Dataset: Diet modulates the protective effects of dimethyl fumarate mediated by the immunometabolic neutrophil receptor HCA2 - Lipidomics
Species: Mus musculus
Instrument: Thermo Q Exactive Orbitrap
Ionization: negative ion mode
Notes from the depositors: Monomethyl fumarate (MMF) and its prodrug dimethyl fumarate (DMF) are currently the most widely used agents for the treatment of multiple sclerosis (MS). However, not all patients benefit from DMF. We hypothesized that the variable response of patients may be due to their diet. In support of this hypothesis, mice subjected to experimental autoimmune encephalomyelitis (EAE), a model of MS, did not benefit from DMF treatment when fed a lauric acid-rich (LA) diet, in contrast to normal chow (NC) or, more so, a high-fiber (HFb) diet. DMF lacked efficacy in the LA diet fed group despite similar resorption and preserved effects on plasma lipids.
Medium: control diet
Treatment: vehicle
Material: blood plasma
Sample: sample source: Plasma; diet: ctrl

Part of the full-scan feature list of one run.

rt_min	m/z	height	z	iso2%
16.82	1216.615	1.5e5	1	-
16.82	888.671	1.3e5	1	-
16.82	971.706	9.5e4	-	-
16.82	1277.570	8.6e4	1	-
16.82	867.658	8.5e4	-	-
16.82	2140.254	8.3e4	-	-
16.82	2167.275	8.2e4	-	-
16.82	1413.549	7.8e4	-	-
16.82	1345.558	7.2e4	-	-
16.82	708.651	7.1e4	-	-
16.82	1462.551	6.9e4	1	-
16.82	755.494	6.7e4	-	-
16.82	1379.627	6.6e4	1	-
16.82	2233.297	6.4e4	-	-
16.82	1195.778	6.3e4	-	-
16.82	1295.653	5.9e4	-	-
16.82	832.608	5.7e4	-	-
16.82	1329.584	5.6e4	-	-
16.82	1488.566	5.3e4	1	-
16.82	1342.562	4.6e4	-	-
16.82	409.312	4.5e4	-	-
16.82	1019.637	4.5e4	-	-
16.86	682.636	1.6e5	-	-
16.86	1141.598	1.2e5	1	-
16.86	1209.583	1.2e5	1	-
16.86	778.579	1.0e5	1	-
16.86	1189.765	1.0e5	1	-
16.86	996.745	9.1e4	-	-
16.86	686.426	7.5e4	-	-
16.86	1689.556	7.3e4	-	-
16.86	728.642	7.2e4	-	-
16.86	1027.605	6.5e4	-	-
16.86	1597.520	6.4e4	-	-
16.86	1004.618	6.3e4	-	-
16.86	498.784	5.8e4	-	-
16.86	512.800	5.0e4	-	-
16.86	1515.604	3.6e4	-	-
16.86	1434.593	3.5e4	-	-
16.90	1672.386	1.2e5	-	-
16.90	771.641	1.2e5	-	-
16.90	664.627	7.5e4	-	-
16.90	1394.564	7.0e4	-	-
16.90	714.457	4.1e4	-	-
16.90	842.630	4.1e4	-	-
16.94	784.624	6.6e5	1	12
16.94	992.665	4.4e5	1	-
16.94	900.717	3.6e5	1	17
16.94	870.704	1.8e5	-	-
16.94	852.613	1.4e5	1	-
16.94	1105.873	1.2e5	1	-
16.94	1060.652	1.2e5	1	-
16.94	1461.549	1.1e5	-	-
16.94	1675.546	9.0e4	-	-
16.94	1807.357	8.9e4	-	-
16.94	920.602	8.5e4	-	-
16.94	1128.640	7.4e4	-	-
16.94	1876.338	7.0e4	-	-
16.94	2011.321	6.7e4	-	-
16.94	914.647	5.6e4	-	-
16.94	933.716	5.1e4	-	-
16.94	1609.560	4.9e4	-	-
16.94	1034.760	3.8e4	-	-
16.96	888.716	6.9e4	1	-
16.96	1196.631	5.4e4	1	-
16.96	988.588	5.1e4	-	-
16.96	1029.763	4.8e4	1	-
16.96	970.670	4.7e4	-	-
16.96	687.539	4.4e4	-	-
16.96	842.711	4.1e4	-	-
17.00	646.616	4.5e5	1	-
17.00	1006.678	8.2e4	-	-
17.00	984.744	7.9e4	-	-
17.00	1171.783	7.8e4	1	-
17.00	736.649	3.4e4	-	-
17.00	730.580	3.2e4	-	-
17.03	648.632	6.9e5	1	12
17.03	684.611	3.0e5	-	-
17.03	711.628	2.9e5	1	-
17.03	682.594	2.0e5	-	-
17.03	709.613	2.0e5	1	-
17.03	686.607	1.0e5	-	-
17.03	870.662	4.1e4	-	-
17.03	1074.668	4.0e4	-	-
17.03	1055.779	3.3e4	1	-
17.06	938.690	2.8e5	1	22
17.06	738.666	5.7e4	1	-
17.06	828.696	3.2e4	-	-
17.08	976.740	6.6e4	1	-
17.11	780.596	1.3e5	1	-
17.11	998.763	8.6e4	1	-
17.11	1002.757	4.6e4	1	-
17.11	1066.751	3.4e4	-	-
17.11	754.579	3.4e4	-	-
17.13	1147.784	5.9e4	1	-
17.13	692.659	3.8e4	1	-
17.13	892.650	3.2e4	-	-
17.16	622.618	5.5e5	1	11
17.16	685.614	3.1e5	1	-
17.20	706.639	3.5e5	1	13
17.20	658.595	2.6e5	1	31
17.20	660.634	1.7e5	1	-
17.20	810.642	1.6e5	1	-
17.20	723.630	1.2e5	1	-
17.20	696.611	1.1e5	-	-
17.20	782.603	4.7e4	-	-
17.20	878.631	3.4e4	1	-
17.24	844.647	8.9e4	1	-
17.24	772.626	5.3e4	1	-
17.27	857.683	6.8e4	-	-
17.27	952.743	6.2e4	1	-
17.27	846.685	4.3e4	-	-
17.27	834.642	4.0e4	1	-
17.30	914.690	4.6e5	1	18
17.30	982.678	9.2e4	1	-
17.30	1050.667	5.7e4	1	-
17.30	1186.641	3.2e4	1	-
17.32	555.480	1.7e5	1	-
17.32	756.594	8.2e4	1	-
17.32	863.717	7.3e4	-	-
17.32	1120.720	6.2e4	1	-
17.32	1118.654	4.3e4	1	-
17.32	974.763	4.2e4	-	-
17.32	826.628	4.1e4	1	-
17.32	1254.625	3.2e4	1	-
17.35	702.620	6.9e5	1	34
17.35	984.747	6.8e5	1	22
17.35	677.554	4.4e5	1	15
17.35	729.639	3.7e5	1	11
17.35	1052.732	1.3e5	1	22
17.35	858.713	8.4e4	-	-
17.35	780.636	7.9e4	1	-
17.35	756.675	7.3e4	1	-
17.35	1188.706	6.2e4	1	-
17.35	830.547	5.6e4	1	-
17.35	1256.694	4.6e4	1	-
17.35	828.546	4.0e4	-	-
17.35	1324.683	3.8e4	1	-
17.35	960.829	3.5e4	1	-
17.35	812.701	3.5e4	-	-
17.38	794.599	1.4e5	1	-
17.38	978.758	5.8e4	1	-
17.38	716.542	5.3e4	-	-
17.38	1316.243	5.0e4	1	-
17.38	1084.776	4.6e4	1	-
17.38	822.641	4.2e4	-	-
17.38	765.561	3.3e4	-	-
17.38	680.683	3.2e4	-	-
17.41	1010.762	2.6e5	1	-
17.41	724.649	1.8e5	1	23
17.41	779.540	1.6e5	1	-
17.41	796.522	1.4e5	1	106
17.41	748.609	1.2e5	1	-
17.41	762.529	1.1e5	1	-
17.41	769.511	9.9e4	1	44
17.41	928.800	8.7e4	1	27
17.41	762.561	6.9e4	1	-
17.41	714.544	6.0e4	-	-
17.41	1078.747	5.7e4	1	-
17.41	1307.219	4.7e4	-	-
17.41	894.662	4.3e4	1	-
17.41	757.650	4.2e4	1	-
17.41	800.517	4.2e4	-	-
17.41	717.543	4.0e4	-	-
17.41	1072.761	3.8e4	1	-
17.43	858.646	6.3e4	1	-
17.43	664.628	3.8e4	1	-
17.49	941.700	3.8e5	1	18
17.49	1009.687	2.1e5	1	20
17.49	813.689	1.5e5	1	18
17.49	1078.678	1.1e5	1	-
17.49	1147.672	3.2e4	-	-
17.51	863.682	3.4e4	1	-
17.53	870.709	3.4e5	1	18
17.53	824.703	1.3e5	1	17
17.53	836.658	6.0e4	1	-
17.57	784.627	9.6e4	1	-
17.57	887.695	4.0e4	-	-
17.57	870.666	3.2e4	-	-
17.60	1220.855	3.8e4	1	33
17.63	960.750	5.8e5	1	21
17.63	1028.736	1.2e5	1	24
17.63	812.660	1.2e5	1	-
17.63	1096.723	6.2e4	1	-
17.63	1191.787	5.4e4	1	32
17.63	1164.711	5.1e4	1	-
17.63	1232.697	4.3e4	1	-
17.63	1300.685	3.4e4	1	-
17.67	986.764	4.0e5	1	-
17.67	678.646	1.5e5	1	-
17.67	1123.790	1.1e5	1	31
17.67	1054.749	7.2e4	1	-
17.67	1122.735	3.8e4	-	-
17.67	1060.779	3.7e4	1	-
17.67	1004.775	3.6e4	1	40
17.67	860.661	3.2e4	1	-
17.67	632.639	3.2e4	-	-
17.67	948.712	3.2e4	1	-
17.69	477.470	3.9e4	1	-
17.69	1190.724	3.3e4	1	-
17.71	834.645	1.0e5	1	-
17.71	1036.778	6.3e4	1	-
17.71	1048.766	6.2e4	1	-
17.74	1013.781	8.0e4	-	-
17.74	1009.802	4.5e4	1	-
17.78	845.653	1.2e5	1	20
17.78	720.655	1.1e5	1	-
17.78	652.629	1.0e5	1	-
17.78	982.799	7.6e4	1	30
17.78	854.631	7.6e4	1	-
17.78	1149.804	5.8e4	1	34
17.78	674.649	5.3e4	1	-
17.78	710.627	4.1e4	-	-
17.78	760.627	4.1e4	1	-
17.78	1028.781	3.3e4	1	-
17.80	636.634	4.7e5	1	11
17.80	786.643	3.1e5	1	13
17.80	672.611	2.8e5	1	36
17.80	699.630	2.7e5	1	12
17.80	922.621	3.9e4	1	-
17.80	737.646	3.6e4	-	-
17.80	990.608	3.3e4	1	-
17.80	998.762	3.2e4	1	-
17.84	936.748	6.1e4	1	-
17.89	810.645	4.1e4	1	-
17.89	848.679	4.0e4	1	-
17.93	680.659	1.7e5	1	-
17.93	726.666	1.4e5	1	11
17.93	963.765	5.3e4	-	-
17.93	743.656	4.1e4	-	-
17.96	836.657	1.9e5	1	19
17.96	874.692	1.6e5	1	17
17.96	716.636	5.5e4	1	-
17.96	392.391	4.5e4	-	-
17.96	904.645	4.4e4	1	-
17.96	1024.768	4.3e4	1	-
17.96	954.755	3.7e4	-	-
17.96	1062.791	3.6e4	-	-
17.96	598.856	3.5e4	-	-
17.96	1136.790	3.3e4	-	-
17.96	523.512	3.2e4	-	-
17.96	1102.792	3.2e4	-	-
17.99	738.664	2.9e5	1	14
17.99	762.625	2.6e5	1	12
17.99	810.537	2.5e5	1	100
17.99	708.653	2.0e5	1	-
17.99	1344.275	1.9e5	1	50
17.99	776.544	1.8e5	1	-
17.99	1334.245	1.7e5	1	75
17.99	942.814	1.7e5	1	34
17.99	728.558	1.1e5	1	92
17.99	776.576	1.1e5	1	68
17.99	814.532	1.1e5	1	-
17.99	924.710	1.0e5	1	30
17.99	771.665	8.4e4	1	-
17.99	1352.183	4.4e4	-	-
17.99	942.684	3.3e4	1	-
18.02	793.554	4.9e5	1	18
18.02	783.526	3.2e5	1	32
18.02	808.615	2.9e5	1	25
18.02	1004.772	1.2e5	1	36
18.02	686.427	1.0e5	-	-
18.02	676.398	8.3e4	-	-
18.02	658.396	7.5e4	-	-
18.02	714.457	6.1e4	-	-
18.02	704.430	5.2e4	-	-
18.02	648.367	5.0e4	-	-
18.02	845.681	3.7e4	1	-
18.07	884.724	1.4e5	1	-
18.07	892.745	4.4e4	1	-
18.07	838.717	4.0e4	1	-
18.07	955.716	3.9e4	1	-
18.10	887.728	1.4e5	1	20
18.10	1030.787	4.4e4	1	-
18.13	859.669	2.7e5	1	17
18.13	890.691	1.1e5	1	18
18.13	812.658	1.0e5	1	19
18.18	980.776	9.0e4	1	20
18.18	885.689	4.5e4	1	-
18.21	916.707	1.1e5	1	19
18.23	984.697	4.7e4	1	-
18.28	1012.780	6.8e5	1	-
18.28	1080.767	1.4e5	1	-
18.28	900.712	7.2e4	1	25
18.28	1148.755	7.1e4	1	-
18.28	1216.741	6.3e4	1	-
18.28	1284.727	5.8e4	1	-
18.28	1352.715	4.6e4	1	46
18.28	1420.704	3.4e4	1	-
18.31	1038.794	1.4e5	1	-
18.31	700.624	7.6e4	-	-
18.31	859.698	7.4e4	-	-
18.34	650.649	6.3e5	1	11
18.34	686.626	4.1e5	1	35
18.34	713.645	3.4e5	1	14
18.34	666.644	8.3e4	1	-
18.34	810.633	4.7e4	-	-
18.34	1106.783	3.4e4	1	-
18.38	868.745	9.7e4	1	-
18.38	740.682	6.6e4	1	-
18.42	862.614	5.9e4	1	-
18.42	886.739	3.6e4	-	-
18.45	860.701	3.8e4	-	-
18.47	1151.821	9.4e4	1	28
18.47	985.801	5.9e4	-	-
18.47	694.675	5.6e4	1	-
18.50	938.762	8.9e4	1	18
18.52	662.649	5.7e5	1	11
18.52	698.626	3.4e5	1	36
18.52	725.645	3.3e5	1	13
18.52	1014.794	2.9e5	1	-
18.52	1056.766	1.7e5	1	27
18.52	1124.754	9.0e4	1	31
18.52	1192.741	8.0e4	1	26
18.52	1011.818	7.3e4	1	-
18.52	1260.727	5.7e4	1	32
18.52	1328.714	4.9e4	1	38
18.52	1396.702	4.5e4	1	40
18.52	1464.689	4.0e4	1	27
18.52	1150.766	3.9e4	-	-
18.56	1082.780	7.3e4	1	32
18.56	1040.808	6.2e4	-	-
18.58	844.744	7.3e4	1	-
18.58	870.761	5.8e4	-	-
18.58	1010.716	5.4e4	1	-
18.62	686.429	1.4e5	1	-
18.62	658.397	1.1e5	1	-
18.62	648.368	9.0e4	1	33
18.62	714.460	7.5e4	1	-
18.62	704.432	7.0e4	-	-
18.62	742.492	4.7e4	-	-
18.66	679.572	4.5e4	-	-
18.68	964.780	1.4e5	1	-
18.68	743.604	3.4e4	-	-
18.73	991.797	8.3e4	-	-
18.80	846.761	6.6e4	1	-
18.80	885.689	3.6e4	1	-
18.83	873.687	9.3e4	1	21
18.83	814.675	6.0e4	1	-
18.83	537.528	3.8e4	-	-
18.87	680.661	1.5e5	1	-
18.87	711.674	3.8e4	-	-
18.87	664.665	3.5e4	1	-
18.89	505.502	2.1e5	1	-
18.89	986.718	5.4e4	1	22
18.89	573.490	5.3e4	-	-
18.89	1049.405	4.2e4	-	-
18.89	966.793	4.0e4	1	-
18.89	1036.731	3.7e4	1	-
18.98	738.702	3.7e4	-	-
19.02	722.671	1.7e5	1	-
19.02	676.665	7.7e4	1	-
19.02	712.643	6.0e4	1	-
19.02	739.662	4.1e4	-	-
19.02	1008.805	3.3e4	1	-
19.05	731.603	6.4e4	1	-
19.05	1108.795	5.6e4	1	-
19.05	1244.770	3.2e4	1	-
19.09	1040.810	2.4e5	1	-
19.11	887.702	1.9e5	1	18
19.11	902.726	3.7e4	1	-
19.16	1012.730	5.0e4	1	-
19.23	846.758	3.6e4	-	-
19.23	918.721	3.6e4	1	-
19.27	1016.809	2.9e5	1	-
19.27	1042.824	1.6e5	1	-
19.27	966.789	8.9e4	1	-
19.27	1084.796	8.4e4	1	-
19.27	1152.784	4.6e4	1	-
19.27	1220.771	4.3e4	1	-
19.27	1110.809	3.7e4	1	-
19.27	1122.770	3.6e4	-	-
19.27	1288.756	3.5e4	1	-
19.27	551.543	3.2e4	-	-
19.32	1447.968	1.4e5	1	40
19.32	1469.949	4.1e4	1	58
19.32	904.879	3.9e4	-	-
19.32	1081.806	3.4e4	1	-
19.32	984.845	3.4e4	-	-
19.36	1013.826	8.5e4	1	27
19.45	999.724	2.9e5	1	27
19.45	646.859	2.3e5	-	-
19.45	657.891	9.2e4	-	-
19.45	992.809	9.0e4	1	-
19.45	632.926	8.8e4	-	-
19.45	712.891	5.2e4	-	-
19.45	988.729	4.7e4	1	-
19.45	1086.811	3.8e4	1	-
19.45	875.872	3.6e4	-	-
19.45	1040.856	3.6e4	-	-
19.45	968.805	3.4e4	-	-
19.45	582.883	3.2e4	-	-
19.50	1019.829	8.1e4	1	-
19.50	673.879	7.9e4	-	-
19.50	752.906	7.7e4	-	-
19.50	834.852	6.4e4	-	-
19.50	1132.802	6.4e4	-	-
19.50	1000.813	5.7e4	-	-
19.50	852.820	4.3e4	-	-
19.50	807.884	4.2e4	-	-
19.50	1024.859	3.8e4	-	-
